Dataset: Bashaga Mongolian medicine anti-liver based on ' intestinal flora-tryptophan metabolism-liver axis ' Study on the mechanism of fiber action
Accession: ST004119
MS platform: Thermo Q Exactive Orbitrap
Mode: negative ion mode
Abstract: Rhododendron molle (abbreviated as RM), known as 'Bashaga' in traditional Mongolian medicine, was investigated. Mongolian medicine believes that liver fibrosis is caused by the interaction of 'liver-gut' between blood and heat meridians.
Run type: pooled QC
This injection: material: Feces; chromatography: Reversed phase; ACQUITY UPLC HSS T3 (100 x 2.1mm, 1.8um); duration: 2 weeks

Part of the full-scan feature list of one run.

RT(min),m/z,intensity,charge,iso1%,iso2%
1.51,191.0553,1.7e5,-,-,-
1.51,129.0182,1.7e5,-,-,-
1.51,187.1080,1.6e5,-,-,-
1.51,174.0764,1.5e5,-,-,-
1.51,223.1084,1.5e5,-,-,-
1.51,211.0276,1.4e5,-,-,-
1.51,283.1034,1.3e5,-,-,-
1.51,196.0721,1.2e5,-,-,-
1.51,233.0663,1.2e5,-,-,-
1.51,243.0984,1.0e5,-,-,-
1.51,371.1193,1.0e5,-,-,-
1.51,318.9996,1.0e5,-,-,-
1.51,239.0229,1.0e5,-,-,-
1.51,602.0787,9.9e4,-,-,-
1.51,392.2401,8.2e4,-,-,-
1.51,117.0180,7.5e4,-,-,-
1.51,190.0138,5.7e4,-,-,-
1.54,139.0502,2.6e5,-,-,-
1.54,338.1095,2.4e5,-,-,-
1.54,344.0835,1.8e5,-,-,-
1.54,565.0478,1.7e5,-,-,-
1.54,306.1129,1.2e5,-,-,-
1.54,288.1203,1.1e5,-,-,-
1.54,484.1392,1.1e5,-,-,-
1.54,369.1046,1.0e5,-,-,-
1.54,138.0662,9.5e4,-,-,-
1.54,591.0871,9.4e4,-,-,-
1.54,469.1678,8.4e4,-,-,-
1.54,531.1564,5.3e4,-,-,-
1.54,218.0667,4.2e4,-,-,-
1.54,289.9734,4.2e4,-,-,-
1.58,429.1250,4.4e5,-,-,-
1.58,591.1777,2.5e5,-,-,-
1.58,728.2103,2.4e5,-,-,-
1.58,486.1577,1.3e5,-,-,-
1.58,603.1774,1.1e5,-,-,-
1.58,386.0944,1.0e5,-,-,-
1.58,242.0778,8.6e4,-,-,-
1.58,366.1042,7.8e4,-,-,-
1.58,457.0162,6.0e4,-,-,-
